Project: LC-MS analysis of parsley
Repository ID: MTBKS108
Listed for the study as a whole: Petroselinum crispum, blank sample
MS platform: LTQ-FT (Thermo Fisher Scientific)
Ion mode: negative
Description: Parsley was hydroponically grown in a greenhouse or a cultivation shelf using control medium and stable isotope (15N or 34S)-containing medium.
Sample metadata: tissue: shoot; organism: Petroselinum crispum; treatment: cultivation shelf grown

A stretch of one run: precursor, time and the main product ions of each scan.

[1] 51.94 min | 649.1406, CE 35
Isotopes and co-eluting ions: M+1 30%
297.1526,82
298.0818,87
313.1976,999
355.1450,155
372.0919,34
468.3680,53
472.0922,467
473.3793,707
504.1645,76
523.5178,46
563.2576,186
587.3279,42
588.4074,210
589.2307,218
591.7293,38
603.1562,122
605.1918,133
607.1097,339
607.7498,48
613.1187,55
630.4058,186
631.3913,150

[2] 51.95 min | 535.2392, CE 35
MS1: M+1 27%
157.0567,22
161.1680,23
163.0614,48
174.9531,13
201.0316,23
298.9948,16
317.2667,470
357.3011,21
387.1415,10
413.1742,50
417.3497,152
431.4454,999
449.3007,288
457.4137,43
473.3549,21
475.3100,280
487.1697,11
493.4923,233
499.1827,61
517.3171,340

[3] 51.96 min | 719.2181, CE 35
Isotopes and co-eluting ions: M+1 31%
269.1115,321
311.1709,12
413.1910,10
431.2724,20
449.3477,74
545.2206,999
563.2103,336
599.2119,17
701.2385,15

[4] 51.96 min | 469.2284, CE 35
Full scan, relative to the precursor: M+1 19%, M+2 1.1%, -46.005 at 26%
423.3578,873
424.2708,999

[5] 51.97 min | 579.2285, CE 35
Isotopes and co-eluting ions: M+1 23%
268.1012,53
269.1252,93
324.1927,45
376.2484,113
399.0232,218
403.0509,68
417.3726,86
447.6530,94
449.2856,47
464.1982,48
490.5667,75
518.2473,87
519.3489,49
529.1935,78
535.5582,266
536.4146,999
544.3641,105
545.2200,153
546.3716,102
555.4639,175
562.3973,276
573.2753,915

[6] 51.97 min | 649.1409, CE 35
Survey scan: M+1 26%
297.2250,60
298.0854,92
299.1772,84
313.1276,999
355.1079,112
455.3644,42
471.4508,36
472.4203,209
473.4548,304
517.2617,60
563.4017,50
587.2484,44
588.2512,95
589.3965,112
603.4072,169
604.3259,44
605.2311,50
606.7201,53
607.3387,313
612.2545,51
630.3028,109
631.3698,117

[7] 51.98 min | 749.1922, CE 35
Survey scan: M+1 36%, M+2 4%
295.1917,15
361.2979,21
525.3584,31
537.2386,48
545.3472,53
563.1561,18
569.2872,19
572.4218,33
587.3773,14
594.2072,16
605.3974,16
611.6255,14
617.4422,14
629.3357,21
661.2700,246
687.2490,98
701.2318,16
703.0676,29
705.2276,999
719.3751,17
730.4671,31
731.4786,31

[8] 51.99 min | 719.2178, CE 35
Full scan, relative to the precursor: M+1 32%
269.0346,312
431.1920,12
449.3079,75
545.2119,999
563.2357,327
599.3745,19
701.4135,13

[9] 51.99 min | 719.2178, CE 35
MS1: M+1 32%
269.0661,378
270.0948,66
431.2592,19
449.2744,78
450.2443,18
545.2307,999
546.2560,371
563.2456,355
564.2400,130
599.1758,27
701.3740,20

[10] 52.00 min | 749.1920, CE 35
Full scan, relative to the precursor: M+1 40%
299.3459,20
537.2125,47
545.2400,38
546.3323,20
551.2487,16
555.3972,34
570.5370,18
573.5182,34
587.2827,55
605.0444,26
617.1600,40
618.5300,18
661.2606,224
687.1028,89
689.5353,18
701.3167,35
703.1979,102
705.1271,999
717.8676,28
730.3878,84
731.2833,21
732.5434,19

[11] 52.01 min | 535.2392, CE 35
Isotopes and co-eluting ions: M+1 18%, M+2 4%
175.0678,185
191.1612,20
192.9662,14
223.2154,23
299.2025,24
317.2104,319
328.7786,13
341.1693,49
387.1965,20
403.1791,39
413.4793,93
417.3010,197
431.3172,999
432.3740,50
449.2105,137
473.1066,47
475.3291,723
489.3823,27
491.7847,19
493.3854,498
517.3599,544
518.1800,17

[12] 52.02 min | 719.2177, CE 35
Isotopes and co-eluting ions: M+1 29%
269.0783,425
270.0745,66
431.2768,17
449.2287,81
450.2415,19
545.2244,999
546.2460,333
563.2869,416
564.2625,133
599.2032,16
701.2687,13

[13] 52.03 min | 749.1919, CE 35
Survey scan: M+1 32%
299.2899,69
525.4883,78
536.9127,27
537.5184,80
545.2448,49
546.2150,29
555.1771,43
563.0510,36
587.1981,61
617.2443,64
660.2372,44
661.2502,320
687.1910,141
688.4033,26
700.5889,32
701.2424,43
703.0840,107
704.5230,92
705.1985,999
719.2784,48
730.3957,86
731.2131,62

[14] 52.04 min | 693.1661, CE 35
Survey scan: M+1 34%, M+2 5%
258.9557,37
273.2814,33
399.2183,45
423.2739,36
453.2496,74
497.2141,85
499.5030,39
517.3065,999
521.3177,41
538.3710,63
551.6991,38
579.8759,38
607.3769,62
632.3771,81
633.3827,90
642.3791,133
648.8112,133
649.4753,143
657.3627,41
660.3458,76
674.3671,116
675.3445,215

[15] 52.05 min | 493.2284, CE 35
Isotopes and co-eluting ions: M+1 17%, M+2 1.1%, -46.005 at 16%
447.2575,999

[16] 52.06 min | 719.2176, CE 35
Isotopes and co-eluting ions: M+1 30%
269.0889,430
270.1866,68
431.1825,19
449.2820,87
450.3439,17
545.2194,999
546.3372,324
563.2507,397
564.1794,131
599.3221,21
701.4213,17

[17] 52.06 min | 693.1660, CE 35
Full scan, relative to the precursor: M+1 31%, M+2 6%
279.8216,48
281.2050,49
499.4091,53
516.2617,59
517.4335,999
544.2650,64
557.1903,83
577.6490,52
611.2778,101
617.5181,115
625.3869,51
632.3315,56
639.3046,46
644.6577,57
647.6338,60
648.4175,302
649.4638,111
660.4583,222
661.5084,160
664.5828,45
674.1912,142
675.4676,240

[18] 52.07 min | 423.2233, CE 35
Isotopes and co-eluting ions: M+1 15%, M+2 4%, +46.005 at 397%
125.0194,12
160.9553,103
233.0631,28
291.1591,999
293.1464,12

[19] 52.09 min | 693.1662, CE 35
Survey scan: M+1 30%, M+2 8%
329.0469,78
355.1197,85
367.3025,100
399.3069,104
439.1935,78
477.6520,87
515.0412,79
516.4601,105
517.4540,999
548.4045,152
615.2724,73
620.9981,68
625.5284,73
633.5722,232
648.7081,87
649.4869,123
657.3795,105
660.4001,379
661.4291,114
671.4283,68
674.6401,277
675.4221,794

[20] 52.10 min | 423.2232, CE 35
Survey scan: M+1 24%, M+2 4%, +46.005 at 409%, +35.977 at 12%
143.0251,10
158.9778,20
160.9603,133
233.0925,30
291.2873,999

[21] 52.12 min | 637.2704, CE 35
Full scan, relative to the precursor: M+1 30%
461.4599,14
493.3383,999
535.3190,565
575.3778,109
593.4919,10

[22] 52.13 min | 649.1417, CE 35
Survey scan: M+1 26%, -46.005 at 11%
284.1313,28
297.1605,43
298.2149,115
299.1833,63
300.2056,20
313.1099,999
314.2016,617
327.0222,27
355.1534,130
356.1667,69
455.5075,18
473.3994,419
474.3670,150
511.3441,19
516.9950,40
518.0873,53
589.2407,136
590.2536,113
607.2731,132
608.2365,238
631.3234,98
632.3098,35

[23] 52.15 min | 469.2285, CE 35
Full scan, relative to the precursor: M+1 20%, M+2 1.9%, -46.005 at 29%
423.2610,999

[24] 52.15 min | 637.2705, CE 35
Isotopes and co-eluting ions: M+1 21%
493.3187,999
535.3952,544
575.3776,96
577.3237,11
593.4296,16

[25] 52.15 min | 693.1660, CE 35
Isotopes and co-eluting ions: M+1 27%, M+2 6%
399.1248,158
516.2430,114
517.4738,999
518.5096,460
532.4753,110
535.2574,92
549.2232,96
574.6223,83
607.6060,77
616.7820,77
632.4566,145
633.4169,278
639.7004,148
648.1254,96
649.3290,169
657.2452,97
661.5207,208
662.4124,169
664.2112,93
675.2762,915
676.3785,712
677.4874,87

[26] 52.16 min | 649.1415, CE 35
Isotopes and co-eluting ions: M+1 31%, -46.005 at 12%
284.0271,16
285.2593,16
297.0840,30
298.0834,119
299.1249,104
300.1833,41
313.1186,999
314.2457,714
355.1196,103
356.1165,79
455.3868,16
473.3445,481
474.4567,137
517.0533,20
517.8984,49
588.0056,25
589.4258,58
590.3323,101
607.1778,190
608.1347,246
631.3818,115
632.3635,50

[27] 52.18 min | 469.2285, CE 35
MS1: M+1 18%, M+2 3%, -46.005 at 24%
423.2995,999

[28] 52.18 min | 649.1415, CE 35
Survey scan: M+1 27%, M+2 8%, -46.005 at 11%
269.2062,29
284.2253,22
297.0854,23
298.1074,112
299.0896,79
300.0969,36
313.1042,999
314.2193,699
355.1460,133
356.2282,114
473.3179,550
474.4329,114
487.1291,23
517.0535,29
518.2227,52
587.4606,36
589.3798,97
590.3307,129
607.2289,172
608.3158,277
631.3897,116
632.4312,48

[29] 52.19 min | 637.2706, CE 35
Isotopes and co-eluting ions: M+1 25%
461.3725,14
462.2350,16
493.3119,999
494.4076,858
535.3290,645
536.3995,560
575.4067,103
576.3501,120
577.2871,10
594.5134,11

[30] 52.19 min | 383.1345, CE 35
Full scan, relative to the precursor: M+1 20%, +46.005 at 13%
163.9559,244
179.0206,999
323.2357,12

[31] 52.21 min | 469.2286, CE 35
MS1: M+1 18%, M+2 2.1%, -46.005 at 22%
423.2470,999

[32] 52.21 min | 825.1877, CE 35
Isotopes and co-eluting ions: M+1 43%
388.1985,32
459.4349,30
577.5971,20
637.2648,32
642.2941,20
644.6313,26
675.2620,27
681.5401,42
690.4036,20
726.2440,23
762.6024,20
777.4848,41
779.3132,63
780.5745,163
781.3105,999
789.4057,21
792.0344,47
793.7403,23
795.4099,34
802.9159,54
806.3591,94
807.3442,51

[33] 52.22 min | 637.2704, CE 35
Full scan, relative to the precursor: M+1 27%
461.3618,14
462.4515,13
493.3197,999
494.4089,869
535.3303,461
536.4208,493
575.3831,86
576.4212,99
620.3471,12

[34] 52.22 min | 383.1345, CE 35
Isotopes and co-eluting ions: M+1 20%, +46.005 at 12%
164.0488,243
179.0256,999
323.2282,14
341.2513,14

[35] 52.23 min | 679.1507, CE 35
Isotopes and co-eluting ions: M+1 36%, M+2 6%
438.3319,108
475.5689,102
479.3162,248
502.4785,279
503.2430,241
522.1475,168
535.1563,335
540.1584,100
585.7780,157
599.2883,266
602.2629,187
617.5007,382
618.3563,230
619.4055,336
634.6763,596
635.4380,999
643.5279,183
646.4355,613
647.4014,360
648.3395,122
660.4717,825
661.5588,584

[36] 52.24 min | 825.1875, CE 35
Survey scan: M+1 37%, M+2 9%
493.2863,10
611.4684,20
641.2804,14
649.3409,26
680.4838,12
699.2198,12
723.3992,16
734.2722,17
746.0008,14
765.4023,12
774.3676,15
781.2002,999
795.4105,14
802.9380,40
806.4473,28
807.3768,32

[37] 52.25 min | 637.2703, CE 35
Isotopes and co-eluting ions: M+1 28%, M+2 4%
461.2521,11
493.3364,724
494.3469,999
535.3428,402
536.3425,640
575.3046,46
576.3489,135
577.0336,11
578.3359,14

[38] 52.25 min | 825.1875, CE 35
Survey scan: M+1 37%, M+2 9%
545.2252,31
563.5391,16
577.2554,14
578.8392,34
580.9927,22
622.6439,22
649.5247,24
682.4020,46
686.2933,15
713.9752,26
723.4353,23
729.4961,15
744.2982,26
759.3225,14
777.3936,25
781.2299,999
782.2730,266
794.4456,15
796.3892,19
803.3743,25
807.4243,65
808.4763,39

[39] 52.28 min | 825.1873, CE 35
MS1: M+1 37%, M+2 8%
474.4498,11
520.0159,12
545.3700,19
587.3914,18
617.0834,23
654.2935,13
681.1152,10
705.5049,21
725.6299,16
734.2549,17
739.1142,13
745.4778,36
752.7055,11
763.3824,17
765.2797,11
780.5850,108
781.2394,999
787.3664,20
792.4457,12
803.3240,11
806.3098,45
807.2964,58

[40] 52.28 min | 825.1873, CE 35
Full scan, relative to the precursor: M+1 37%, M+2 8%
337.2029,11
417.3248,14
537.8257,11
545.1623,36
564.9980,10
604.8960,23
681.8460,12
721.4595,30
723.4942,10
745.5794,30
747.4476,12
763.1251,12
781.2034,999
782.2120,93
794.1780,15
807.4400,55
808.5185,47

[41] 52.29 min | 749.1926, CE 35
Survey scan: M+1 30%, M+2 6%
269.9971,36
546.0913,45
561.2635,42
562.2657,65
575.4178,211
576.4088,107
580.3304,60
587.2663,39
589.5612,54
590.4389,78
599.3801,53
606.3038,75
607.1630,35
618.0947,31
662.4836,107
664.2382,60
688.2043,93
689.0833,56
706.2338,999
728.4055,62
731.5594,51
732.4496,45

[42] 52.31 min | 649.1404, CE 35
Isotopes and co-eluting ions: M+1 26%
297.0548,15
298.1591,48
299.2495,22
313.1525,585
349.0085,13
355.1285,63
455.4376,68
471.6578,14
472.8336,119
473.4708,999
517.2062,27
563.2977,12
587.3314,47
588.3698,46
589.3577,130
599.0470,12
604.6918,14
605.7882,18
607.0333,155
613.2453,13
630.3237,36
631.4200,126

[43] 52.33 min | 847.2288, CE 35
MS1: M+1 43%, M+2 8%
803.2659,999
828.5114,11
829.6022,14

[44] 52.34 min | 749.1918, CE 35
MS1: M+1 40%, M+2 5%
299.0318,83
561.1657,108
562.2797,114
575.2628,266
576.2530,228
579.3098,121
580.2748,138
588.3758,88
589.2455,57
590.3013,73
593.5648,97
594.3009,76
607.3939,84
608.2836,52
629.4457,61
688.1370,220
704.0716,109
705.2491,83
706.1553,999
718.4549,62
731.3904,127
732.2518,138

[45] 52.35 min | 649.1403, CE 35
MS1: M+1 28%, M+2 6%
297.0385,14
298.1895,42
299.2770,18
313.1122,430
355.2154,55
455.3977,61
472.3962,51
473.3956,999
491.1941,16
517.1916,18
523.1876,12
569.2962,19
571.4393,14
587.4692,41
588.5016,22
589.4444,130
604.2315,14
605.2693,59
606.3268,17
607.2055,120
630.3354,63
631.3984,128

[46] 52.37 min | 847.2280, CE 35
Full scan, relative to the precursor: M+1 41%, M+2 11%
803.2386,999

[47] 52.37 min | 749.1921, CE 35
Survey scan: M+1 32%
283.9640,77
285.2638,93
299.3290,224
300.2371,42
360.9297,59
561.3710,213
562.2320,280
575.2521,249
576.3499,474
579.3173,41
580.2903,51
588.2871,59
589.3210,55
590.3396,88
593.4278,122
594.3087,36
629.3376,54
662.3241,47
676.3399,57
688.1010,289
695.9289,52
706.1333,999

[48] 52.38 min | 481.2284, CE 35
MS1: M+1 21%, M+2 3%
157.0868,42
160.8834,111
173.0069,17
174.9711,122
197.0616,16
215.0571,52
272.3375,22
275.2851,23
301.1665,17
305.2391,216
345.2869,30
363.3414,35
368.1292,35
401.2456,39
403.4539,19
419.0155,62
421.2097,283
435.3346,999
437.3023,423
444.2234,16
450.3971,20
463.2916,467

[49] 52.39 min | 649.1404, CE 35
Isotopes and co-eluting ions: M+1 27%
297.0837,22
298.1897,53
313.1563,392
327.2646,13
355.1575,43
455.3624,43
472.1459,52
473.4497,999
522.0548,16
549.2385,14
586.8621,15
587.4937,45
588.4180,32
589.2794,106
605.3288,69
606.6862,26
607.3115,88
612.3220,15
613.3127,13
617.6672,21
630.3759,88
631.4636,230

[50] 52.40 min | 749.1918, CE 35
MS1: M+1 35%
269.0642,20
284.0622,28
299.1782,76
545.2668,21
561.2382,95
575.2515,245
579.2919,51
587.3483,93
588.2477,242
589.4142,59
593.2874,80
605.3187,38
606.3060,90
607.3516,36
629.4172,13
661.3603,53
675.2906,26
687.2700,262
702.3331,22
703.2296,32
705.1790,999
731.5266,28

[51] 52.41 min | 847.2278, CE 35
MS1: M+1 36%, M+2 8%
803.2440,999

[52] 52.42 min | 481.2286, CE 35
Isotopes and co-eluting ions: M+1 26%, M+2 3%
157.1579,77
159.0237,85
160.9728,206
163.0433,30
175.0642,363
197.1937,30
269.1875,43
273.0422,69
305.3039,643
317.1089,45
336.9188,26
361.4301,92
363.3550,94
375.2505,70
401.2804,93
419.2962,236
421.2817,794
435.3191,931
437.1873,347
445.4472,118
454.3574,44
463.2538,999

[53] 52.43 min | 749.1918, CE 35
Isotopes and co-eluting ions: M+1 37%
284.0580,34
299.1191,89
449.3398,18
561.2214,142
575.3467,347
579.3671,42
587.2757,84
588.2682,216
589.3673,71
593.3825,87
605.2328,25
606.2556,83
607.3339,46
660.6362,14
661.3051,26
675.3542,14
687.2034,232
703.1447,30
705.1859,999
717.2043,23
730.5591,16
731.4261,29

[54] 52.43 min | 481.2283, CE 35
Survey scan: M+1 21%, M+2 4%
156.9536,64
161.1264,33
173.1888,125
174.9788,224
193.0166,51
255.3083,78
280.8922,37
305.1790,411
317.1511,42
337.0428,51
345.2587,32
349.4305,50
363.1783,191
401.3998,33
403.2037,31
419.3282,156
421.3208,262
435.3730,999
436.2208,122
437.2119,128
462.6592,147
463.4074,758

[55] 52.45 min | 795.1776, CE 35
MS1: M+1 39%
417.2798,19
561.3138,17
563.2991,12
585.4057,25
586.3984,14
617.4208,64
618.3889,51
619.2065,17
633.4999,19
655.3819,13
709.0875,13
718.3542,20
719.2220,12
732.2682,16
748.3786,37
749.4747,40
750.5242,395
751.3471,999
762.2243,100
763.3889,14
776.3855,45
777.2936,50

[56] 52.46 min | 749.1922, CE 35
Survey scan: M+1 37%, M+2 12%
284.1437,32
299.1713,115
449.2223,39
561.2418,201
575.3439,418
579.2686,47
587.2357,99
588.2417,215
589.2844,77
593.3246,136
605.4177,47
606.3303,89
607.2894,50
661.3383,29
675.2487,17
687.2330,228
703.0734,44
705.1523,999
707.5428,15
717.3676,22
730.0594,23
731.4541,25

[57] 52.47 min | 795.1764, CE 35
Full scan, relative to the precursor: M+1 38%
517.3530,10
561.2315,17
617.2497,22
618.4987,44
619.4080,29
633.0732,17
650.4439,11
675.3600,10
735.4996,20
748.0787,17
749.3541,25
750.5552,280
751.2717,999
759.9451,13
762.2629,29
763.2516,23
776.4571,26
777.3405,28

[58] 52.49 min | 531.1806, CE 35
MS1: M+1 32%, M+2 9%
209.0755,26
225.1046,18
227.1624,164
253.0501,999
270.2365,89
271.0972,369
277.1232,27
295.1801,22
330.1210,74
384.1787,20
399.3624,24
401.1566,416
487.1960,10

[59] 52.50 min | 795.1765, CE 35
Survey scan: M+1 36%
618.5312,15
619.3948,20
650.5926,11
718.3331,13
751.2093,999
762.2675,20
776.6956,14
777.6126,17

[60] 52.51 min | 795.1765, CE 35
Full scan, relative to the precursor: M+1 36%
501.3344,15
551.3908,15
564.1961,31
598.7841,20
619.3608,33
629.3665,16
631.5150,19
665.1504,17
673.4444,28
674.1832,15
699.3909,17
707.2963,29
720.3900,20
738.2635,15
751.2330,999
752.2547,515
763.2834,52
764.3146,47
772.5035,15
774.0573,19
777.3244,66
778.2327,49
